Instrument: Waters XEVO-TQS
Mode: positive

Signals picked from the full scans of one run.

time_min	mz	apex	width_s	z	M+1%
1.60	240.138	4.6e7	14	-	-
1.60	240.202	4.6e7	15	-	-
1.60	240.330	4.4e7	16	-	-
1.60	240.010	4.2e7	16	-	-
1.60	239.946	4.2e7	13	-	-
1.60	240.394	4.1e7	13	-	-
1.60	240.458	4.0e7	15	-	-
1.60	239.882	3.8e7	8	-	-
1.60	388.336	3.4e7	9	-	-
1.60	239.818	3.3e7	7	-	-
1.60	240.522	3.2e7	7	-	-
1.60	388.144	3.1e7	8	-	-
1.60	362.730	3.0e7	8	-	-
1.60	359.594	3.0e7	7	-	-
1.60	239.754	2.9e7	5	-	-
1.60	326.433	2.8e7	11	-	-
1.60	585.365	2.2e7	6	-	-
1.62	305.692	3.2e7	6	-	-
1.62	334.756	2.9e7	6	-	-
1.69	585.301	2.2e7	10	-	-
1.71	832.498	2.8e7	27	-	-
1.73	760.171	3.1e7	90	-	-
1.73	832.434	2.9e7	9	-	-
1.73	760.299	2.6e7	10	-	-
1.73	833.138	2.6e7	10	-	-
1.75	832.242	2.9e7	32	-	-
1.75	832.818	2.8e7	26	-	-
1.75	831.602	2.8e7	40	-	-
1.75	760.427	2.3e7	7	-	-
1.75	760.363	2.2e7	7	-	-
1.75	716.070	2.0e7	6	-	-
1.77	712.550	3.4e7	147	-	-
1.77	831.730	3.2e7	98	-	-
1.77	832.946	2.9e7	15	-	-
1.77	833.650	2.7e7	10	-	-
1.77	712.678	2.5e7	9	-	-
1.77	833.906	2.4e7	9	-	-
1.79	694.692	3.3e7	135	-	-
1.79	694.884	3.0e7	29	-	-
1.79	832.562	3.0e7	30	-	-
1.79	712.614	2.9e7	23	-	-
1.79	833.010	2.9e7	35	-	-
1.79	833.074	2.7e7	26	-	-
1.79	831.538	2.7e7	10	-	-
1.79	832.370	2.6e7	32	-	-
1.79	833.202	2.4e7	8	-	-
1.81	694.628	3.6e7	138	-	-
1.81	832.178	3.0e7	34	-	-
1.81	695.140	2.9e7	13	-	-
1.81	695.012	2.7e7	30	-	-
1.81	833.714	2.5e7	11	-	-
1.81	327.394	2.5e7	18	-	-
1.83	737.321	4.0e7	32	-	-
1.83	737.833	3.5e7	7	-	-
1.83	737.705	3.5e7	11	-	-
1.83	831.666	3.0e7	136	-	-
1.83	832.690	2.6e7	15	-	-
1.85	736.553	4.2e7	69	-	-
1.85	737.385	4.1e7	25	-	-
1.85	737.577	3.8e7	9	-	-
1.85	737.961	3.7e7	11	-	-
1.85	737.641	3.7e7	8	-	-
1.85	738.089	3.5e7	6	-	-
1.85	738.025	3.5e7	9	-	-
1.85	737.449	3.5e7	13	-	-
1.85	736.488	3.4e7	22	-	-
1.85	737.897	3.3e7	13	-	-
1.85	737.513	3.3e7	21	-	-
1.85	737.769	3.2e7	16	-	-
1.85	535.949	3.1e7	25	-	-
1.85	759.339	3.1e7	137	-	-
1.85	536.077	2.8e7	30	-	-
1.85	695.076	2.8e7	27	-	-
1.85	535.821	2.7e7	29	-	-
1.87	832.754	2.7e7	31	-	-
1.87	760.235	2.7e7	27	-	-
1.87	535.693	2.6e7	16	-	-
1.89	694.756	3.3e7	42	-	-
1.89	694.820	3.1e7	30	-	-
1.89	694.948	2.8e7	25	-	-
1.90	832.626	2.9e7	32	-	-
1.90	612.313	2.8e7	25	-	-
1.92	715.750	3.6e7	114	-	-
1.92	715.814	3.5e7	115	-	-
1.92	715.942	3.5e7	111	-	-
1.92	515.850	3.1e7	42	-	-
1.92	832.434	2.7e7	7	-	-
1.92	585.173	2.7e7	16	-	-
1.94	487.685	3.3e7	38	-	-
1.94	457.727	3.0e7	16	-	-
1.96	409.461	3.2e7	56	-	-
1.96	408.693	3.1e7	54	-	-
1.96	584.981	2.9e7	6	-	-
1.98	757.483	3.5e7	182	-	-
1.98	535.885	2.8e7	32	-	-
2.00	686.371	2.8e7	37	-	-
2.02	715.686	3.4e7	113	-	-
2.02	832.306	2.9e7	10	-	-
2.02	585.045	2.6e7	11	-	-
2.02	535.757	2.6e7	11	-	-
2.04	715.430	4.2e7	117	-	-
2.04	715.558	3.6e7	114	-	-
2.04	715.878	3.5e7	111	-	-
2.04	716.070	3.3e7	103	-	-
2.04	459.775	3.2e7	14	-	-
2.04	716.134	3.0e7	96	-	-
2.04	832.882	2.9e7	30	-	-
2.04	584.917	2.4e7	9	-	-
2.06	536.013	3.1e7	32	-	-
2.08	715.366	4.4e7	119	-	-
2.08	536.141	2.6e7	25	-	-
2.17	334.692	3.0e7	30	-	-
2.27	535.757	2.9e7	16	-	-
2.27	535.949	2.8e7	10	-	-
2.27	240.202	2.8e7	21	-	-
2.27	240.330	2.7e7	10	-	-
2.28	536.141	2.8e7	11	-	-
2.32	760.235	2.7e7	17	-	-
2.32	695.076	2.6e7	8	-	-
2.32	536.077	2.5e7	17	-	-
2.34	536.013	2.8e7	25	-	-
2.40	305.628	3.8e7	118	-	-
2.40	240.266	2.9e7	18	-	-
2.48	715.622	3.7e7	114	-	-
2.49	832.818	2.6e7	22	-	-
2.53	686.371	3.0e7	43	-	-
2.59	832.178	2.8e7	27	-	-
2.61	535.821	2.4e7	19	-	-
2.63	694.884	2.7e7	16	-	-
2.65	535.885	2.9e7	43	-	-
2.76	694.756	2.7e7	29	-	-
2.82	240.138	3.0e7	23	-	-
2.82	832.818	2.5e7	18	-	-
2.84	240.074	2.9e7	8	-	-
2.84	832.178	2.7e7	15	-	-
2.84	832.946	2.7e7	24	-	-
2.84	240.330	2.7e7	18	-	-
2.86	334.692	3.0e7	16	-	-
2.86	362.666	2.9e7	56	-	-
2.86	240.202	2.8e7	8	-	-
2.88	737.257	2.8e7	22	-	-
2.91	715.494	4.1e7	115	-	-
2.91	584.917	2.5e7	8	-	-
2.93	716.006	3.3e7	107	-	-
2.93	585.237	2.6e7	11	-	-
2.95	408.693	3.0e7	19	-	-
3.01	694.884	2.7e7	19	-	-
3.03	686.435	2.5e7	10	-	-
3.07	694.820	2.9e7	82	-	-
3.10	760.235	2.5e7	21	-	-
3.14	240.266	2.8e7	6	-	-
3.16	408.693	3.0e7	47	-	-
3.20	536.013	2.8e7	29	-	-
3.20	832.626	2.7e7	10	-	-
3.35	515.850	2.7e7	9	-	-
3.35	457.727	2.6e7	14	-	-
3.43	694.756	3.1e7	42	-	-
3.47	832.946	2.7e7	17	-	-
3.47	694.948	2.6e7	23	-	-
3.48	694.884	2.9e7	15	-	-
3.48	585.109	2.6e7	13	-	-
3.52	831.602	2.6e7	14	-	-
3.62	760.107	3.3e7	159	-	-
3.66	536.205	4.3e7	38	-	-
3.66	240.266	2.9e7	13	-	-
3.66	240.202	2.9e7	11	-	-
3.66	240.138	2.9e7	35	-	-
3.66	832.242	2.6e7	25	-	-
3.67	535.757	4.9e7	46	-	-
3.67	535.949	4.7e7	71	-	-
3.67	612.249	4.3e7	162	-	-
3.67	612.377	3.2e7	22	-	-
3.67	585.237	3.1e7	11	-	-
3.67	585.173	3.0e7	7	-	-
3.67	535.501	2.9e7	6	-	-
3.67	459.775	2.9e7	18	-	-
3.69	536.077	4.7e7	72	-	-
3.69	536.141	4.4e7	51	-	-
3.69	734.312	3.5e7	127	-	-
3.69	536.333	3.5e7	17	-	-
3.69	536.397	3.0e7	11	-	-
3.71	535.885	4.6e7	45	-	-
3.71	535.821	4.5e7	34	-	-
3.71	535.693	4.2e7	29	-	-
3.71	535.565	3.5e7	21	-	-
3.71	334.692	3.3e7	55	-	-
3.71	515.850	2.9e7	29	-	-
3.73	736.745	4.6e7	8	-	-
3.73	736.680	4.4e7	8	-	-
3.73	737.193	4.2e7	7	-	-
3.73	736.617	4.1e7	7	-	-
3.73	737.257	4.0e7	7	-	-
3.73	609.433	3.8e7	75	-	-
3.73	612.313	3.6e7	51	-	-
3.73	736.553	3.5e7	6	-	-
3.73	737.321	3.2e7	5	-	-
3.75	536.013	4.7e7	48	-	-
3.75	683.426	4.1e7	177	-	-
3.75	535.629	4.1e7	27	-	-
3.75	686.371	3.4e7	40	-	-
